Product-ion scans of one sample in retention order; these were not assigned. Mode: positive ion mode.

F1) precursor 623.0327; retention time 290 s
MZ | rel. int.
125.9877 | 4
331.9505 | 8
351.9585 | 5
393.9676 | 8
413.9737 | 10
415.9734 | 9
455.9852 | 10
475.9933 | 10
477.9875 | 26
478.9934 | 5
540.0062 | 73
541.0056 | 6
558.0168 | 22
623.0322 | 100

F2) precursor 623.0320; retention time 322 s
MZ | rel. int.
331.9477 | 7
351.9580 | 7
393.9663 | 12
413.9728 | 7
415.9678 | 8
455.9874 | 13
457.9792 | 6
475.9934 | 17
477.9866 | 30
540.0054 | 75
541.0098 | 10
558.0146 | 21
623.0319 | 100

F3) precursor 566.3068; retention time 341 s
MZ | rel. int.
455.9268 | 3
531.2944 | 4
548.3010 | 18
549.2978 | 11
566.3086 | 100

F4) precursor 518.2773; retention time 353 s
MZ | rel. int.
395.2231 | 21
396.2224 | 8
413.2347 | 65
414.2419 | 24
429.2323 | 7
431.2454 | 100
432.2496 | 31
449.2560 | 87
450.2596 | 30
451.2559 | 7
467.2668 | 32
468.2772 | 5
477.2484 | 10
495.2592 | 9

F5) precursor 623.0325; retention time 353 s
MZ | rel. int.
331.9565 | 8
351.9533 | 5
393.9664 | 18
395.9678 | 5
413.9737 | 5
415.9679 | 12
455.9840 | 13
457.9823 | 6
475.9931 | 17
477.9886 | 34
540.0050 | 87
541.0084 | 9
558.0154 | 29
623.0310 | 100

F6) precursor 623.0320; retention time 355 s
MZ | rel. int.
125.9902 | 5
331.9523 | 6
351.9573 | 6
393.9694 | 16
413.9769 | 6
415.9707 | 10
455.9870 | 13
457.9844 | 5
475.9914 | 15
477.9890 | 31
540.0032 | 85
541.0076 | 10
558.0167 | 25
623.0320 | 100

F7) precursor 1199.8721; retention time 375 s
MZ | rel. int.
357.2761 | 1
415.2803 | 66
416.2843 | 16
417.2874 | 2
433.2907 | 11
434.2937 | 2
608.4210 | 2
608.9203 | 2
807.5750 | 100
808.5790 | 52
809.5811 | 14
810.5815 | 2

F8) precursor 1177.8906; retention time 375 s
MZ | rel. int.
339.2642 | 2
357.2767 | 69
358.2805 | 16
359.2846 | 3
375.2872 | 36
376.2925 | 8
393.2983 | 7
767.5829 | 9
768.5859 | 4
769.5901 | 2
785.5933 | 100
786.5969 | 51
787.6011 | 15
788.6014 | 3

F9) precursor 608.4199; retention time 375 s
MZ | rel. int.
339.2661 | 5
357.2775 | 100
358.2803 | 23
359.2828 | 4
403.2662 | 6
403.7653 | 4
412.2713 | 10
412.7722 | 5
421.2768 | 5
431.2484 | 6
449.2564 | 7
467.2637 | 5
599.4123 | 4
608.4175 | 10

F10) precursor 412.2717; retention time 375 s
MZ | rel. int.
135.1146 | 4
147.1133 | 4
161.1310 | 7
175.1436 | 4
195.1360 | 4
215.1790 | 7
229.1917 | 3
261.1825 | 5
275.1994 | 6
321.2580 | 4
339.2635 | 4
357.2765 | 100
358.2793 | 26
395.2242 | 6

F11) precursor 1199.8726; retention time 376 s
MZ | rel. int.
415.2802 | 72
416.2828 | 20
417.2865 | 3
433.2887 | 13
434.2921 | 4
608.4211 | 3
608.9217 | 2
807.5753 | 100
808.5797 | 42
809.5818 | 15
810.5851 | 2
823.5388 | 1

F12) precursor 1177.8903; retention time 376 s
MZ | rel. int.
357.2766 | 80
358.2817 | 16
359.2828 | 2
375.2862 | 39
376.2918 | 10
377.2914 | 2
393.2977 | 10
394.3013 | 2
767.5822 | 10
768.5916 | 6
785.5938 | 100
786.5964 | 56
787.6015 | 16
788.5953 | 3

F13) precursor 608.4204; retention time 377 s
MZ | rel. int.
339.2665 | 11
357.2763 | 100
358.2816 | 28
394.2622 | 7
403.2684 | 5
412.2691 | 10
412.7738 | 8
421.2773 | 7
431.2465 | 4
449.2554 | 11
450.2533 | 4
467.2735 | 4
599.4150 | 4
599.9130 | 4

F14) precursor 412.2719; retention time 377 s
MZ | rel. int.
107.0819 | 6
119.0828 | 7
135.1169 | 7
149.1342 | 6
161.1279 | 9
175.1452 | 5
195.1343 | 7
249.1865 | 6
275.2002 | 6
339.2668 | 8
357.2778 | 100
358.2788 | 29
395.2233 | 5
397.3098 | 36

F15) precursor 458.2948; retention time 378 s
MZ | rel. int.
181.1185 | 4
247.1649 | 3
357.2794 | 15
358.2791 | 3
415.2802 | 100
416.2836 | 30
417.2885 | 4
419.2528 | 5
431.2446 | 8
433.2909 | 18
434.2904 | 5
447.2490 | 5
449.2567 | 12
450.2625 | 4

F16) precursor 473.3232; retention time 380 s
MZ | rel. int.
80.9449 | 11
109.0982 | 4
155.0891 | 4
413.2345 | 10
415.2769 | 10
431.2483 | 47
435.2468 | 4
437.2635 | 9
447.2378 | 5
449.2539 | 22
467.2655 | 5
473.3243 | 100

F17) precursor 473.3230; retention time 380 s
MZ | rel. int.
80.9454 | 5
121.1018 | 6
395.2208 | 7
399.0645 | 4
413.2362 | 15
414.2410 | 4
415.2858 | 12
431.2461 | 26
432.2573 | 4
437.2518 | 4
447.2378 | 4
448.2364 | 4
449.2616 | 13
473.3232 | 100

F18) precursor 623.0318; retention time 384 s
MZ | rel. int.
290.9240 | 5
329.9543 | 5
331.9473 | 5
393.9682 | 20
413.9725 | 9
415.9730 | 10
455.9848 | 11
475.9921 | 13
477.9873 | 22
478.9825 | 5
540.0038 | 83
541.0073 | 9
558.0146 | 29
623.0336 | 100

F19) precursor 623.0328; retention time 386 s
MZ | rel. int.
125.9888 | 7
331.9498 | 7
393.9675 | 15
413.9758 | 7
415.9740 | 10
455.9866 | 15
457.9809 | 6
475.9931 | 17
477.9872 | 34
540.0033 | 85
541.0082 | 9
558.0161 | 25
559.0175 | 4
623.0311 | 100

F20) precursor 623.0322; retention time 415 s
MZ | rel. int.
351.9606 | 6
393.9691 | 11
413.9787 | 8
415.9714 | 9
455.9866 | 8
457.9812 | 5
475.9943 | 18
477.9885 | 31
540.0070 | 85
541.0035 | 8
558.0182 | 24
559.0181 | 5
623.0320 | 100

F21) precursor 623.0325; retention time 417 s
MZ | rel. int.
331.9544 | 6
333.9505 | 4
351.9560 | 6
393.9686 | 16
413.9732 | 8
415.9707 | 9
455.9832 | 12
475.9957 | 15
477.9865 | 31
540.0065 | 95
541.0092 | 12
558.0129 | 25
559.0193 | 4
623.0305 | 100

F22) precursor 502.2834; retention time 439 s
MZ | rel. int.
84.9609 | 2
397.2368 | 20
398.2436 | 9
401.2340 | 2
415.2504 | 48
416.2552 | 16
417.2528 | 1
433.2610 | 76
434.2650 | 19
435.2678 | 5
451.2709 | 100
452.2752 | 29
453.2733 | 6
469.2797 | 8

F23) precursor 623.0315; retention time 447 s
MZ | rel. int.
289.9420 | 4
331.9544 | 10
333.9430 | 5
351.9553 | 5
393.9690 | 12
413.9755 | 7
415.9713 | 11
455.9854 | 13
475.9931 | 11
477.9905 | 26
540.0050 | 76
541.0093 | 8
558.0178 | 23
623.0316 | 100

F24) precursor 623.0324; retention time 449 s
MZ | rel. int.
290.9261 | 5
331.9523 | 5
353.9516 | 5
393.9684 | 16
413.9726 | 10
415.9745 | 9
455.9895 | 15
457.9798 | 5
475.9930 | 15
477.9912 | 28
540.0051 | 100
541.0068 | 5
558.0165 | 29
623.0300 | 97

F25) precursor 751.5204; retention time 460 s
MZ | rel. int.
80.9462 | 8
90.9737 | 7
95.0851 | 4
112.9969 | 4
133.0850 | 3
200.9469 | 5
226.9529 | 5
305.2443 | 6
357.0666 | 3
366.9212 | 6
430.9098 | 4
530.0117 | 4
658.2051 | 4
751.5202 | 100

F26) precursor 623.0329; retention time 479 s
MZ | rel. int.
287.9469 | 5
289.9397 | 5
331.9507 | 15
393.9736 | 10
413.9752 | 4
415.9702 | 11
455.9871 | 20
457.9785 | 4
475.9941 | 16
477.9882 | 33
540.0053 | 82
541.0067 | 10
558.0179 | 38
623.0322 | 100

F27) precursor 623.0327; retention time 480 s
MZ | rel. int.
331.9484 | 6
351.9579 | 6
393.9662 | 17
413.9781 | 16
415.9735 | 9
455.9853 | 14
457.9861 | 6
475.9957 | 8
477.9879 | 25
478.9836 | 4
540.0054 | 83
541.0143 | 10
558.0170 | 19
623.0322 | 100

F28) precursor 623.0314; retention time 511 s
MZ | rel. int.
125.9880 | 8
331.9487 | 10
351.9590 | 6
393.9685 | 16
395.9644 | 6
413.9740 | 16
415.9700 | 14
455.9875 | 21
475.9926 | 18
477.9882 | 27
540.0062 | 97
541.0076 | 10
558.0170 | 31
623.0319 | 100

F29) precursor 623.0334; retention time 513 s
MZ | rel. int.
290.9248 | 5
331.9479 | 8
353.9548 | 4
393.9644 | 11
413.9807 | 7
415.9725 | 11
455.9798 | 9
457.9756 | 5
475.9901 | 18
477.9874 | 33
540.0061 | 71
541.0093 | 8
558.0173 | 18
623.0316 | 100

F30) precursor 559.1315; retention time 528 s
MZ | rel. int.
140.9728 | 3
284.8202 | 3
559.1320 | 100

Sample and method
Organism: Homo sapiens
Instrument: maXis
Clinical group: ulcerative colitis
Material: feces
Data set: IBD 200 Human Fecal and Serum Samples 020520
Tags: human, fecal, IBD
